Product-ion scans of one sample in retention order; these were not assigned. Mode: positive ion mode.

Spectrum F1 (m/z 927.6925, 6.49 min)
Peak m/z: 79.0552,135.1171,195.1019,235.1327,263.2411,317.2117,335.2188,336.2282,507.3267,508.3393,547.3669,615.4608,616.4622,617.4789,647.2849,647.4489,648.4674,927.6920
intensity: 0.041,0.030,0.171,0.055,0.035,0.053,0.934,0.179,0.236,0.034,0.097,1.000,0.402,0.045,0.036,0.389,0.138,0.844

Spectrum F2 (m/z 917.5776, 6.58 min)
Peak m/z: 465.2287,466.2306,476.2653,477.2737,479.2451,480.2506,491.2173,492.2224,501.2356,502.2450,503.2443,504.2482,505.2558,520.2560,521.2547,522.2581,537.2605,547.2332,548.2375,552.2729,553.2772,565.2448,566.2482,579.2612,580.2642,581.2770,606.2466,607.2546,608.2598,639.2822,640.2839,799.5688,885.5529,886.5546,887.5726,917.5757
intensity: 0.292,0.094,0.055,0.083,0.092,0.128,0.084,0.066,0.063,0.061,1.000,0.352,0.057,0.060,0.311,0.110,0.070,0.238,0.091,0.333,0.114,0.610,0.189,0.587,0.270,0.061,0.095,0.482,0.170,0.602,0.265,0.055,0.446,0.383,0.079,0.302

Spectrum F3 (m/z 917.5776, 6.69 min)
Peak m/z: 465.2280,466.2298,477.2649,479.2436,480.2508,491.2054,492.2216,501.2378,502.2427,503.2440,504.2470,520.2487,521.2549,522.2565,535.2753,547.2341,548.2368,551.2746,552.2731,553.2756,565.2445,566.2478,579.2606,580.2642,581.2784,606.2477,607.2552,608.2587,639.2811,640.2833,799.5533,800.5643,885.5530,886.5566,887.5546,917.5736
intensity: 0.309,0.097,0.107,0.106,0.091,0.080,0.043,0.056,0.055,1.000,0.356,0.081,0.355,0.135,0.076,0.295,0.118,0.056,0.377,0.132,0.691,0.266,0.747,0.376,0.062,0.171,0.566,0.197,0.646,0.287,0.088,0.043,0.525,0.392,0.085,0.258

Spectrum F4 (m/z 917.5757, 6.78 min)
Peak m/z: 465.2287,466.2410,476.2660,477.2729,478.2784,479.2458,480.2506,491.2196,492.2171,502.2388,503.2442,504.2473,520.2569,521.2546,522.2590,535.2823,547.2339,548.2379,551.2745,552.2739,553.2747,565.2443,566.2494,579.2610,580.2646,581.2778,606.2481,607.2552,608.2590,639.2815,640.2848,799.5714,885.5523,886.5552,887.5840,917.5767
intensity: 0.254,0.072,0.061,0.089,0.051,0.095,0.130,0.070,0.048,0.047,1.000,0.310,0.061,0.338,0.096,0.065,0.252,0.114,0.070,0.295,0.128,0.598,0.246,0.604,0.299,0.059,0.152,0.421,0.186,0.543,0.246,0.063,0.406,0.284,0.058,0.243

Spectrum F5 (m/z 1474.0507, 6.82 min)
Peak m/z: 539.2423,540.2448,541.2581,616.2681,764.5759,893.5748,894.5736,895.5781
intensity: 1.000,0.528,0.121,0.044,0.041,0.097,0.135,0.038

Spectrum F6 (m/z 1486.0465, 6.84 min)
Peak m/z: 539.2418,540.2448,541.2487,615.2579,893.5558,894.5596
intensity: 1.000,0.375,0.050,0.051,0.181,0.119

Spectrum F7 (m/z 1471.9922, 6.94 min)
Peak m/z: 184.0760,539.1661,539.2419,540.2446,615.2585,893.5560,894.5605
intensity: 0.074,0.034,1.000,0.292,0.077,0.206,0.112

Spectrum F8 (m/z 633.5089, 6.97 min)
Peak m/z: 81.0706,95.0861,195.0993,235.1340,249.1463,277.2183,335.2189,336.2265,349.2350,350.2382,633.5069
intensity: 0.021,0.018,0.078,0.068,0.153,0.024,0.200,0.024,0.535,0.136,1.000

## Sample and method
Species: Zea mays
Acquired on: Q-Exactive
Preparation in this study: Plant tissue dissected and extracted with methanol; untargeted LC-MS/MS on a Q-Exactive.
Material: corn plant tissue
Extract: methanol
Treatment: untreated control
Dataset: Corn-Bacillus Interaction V
Accession: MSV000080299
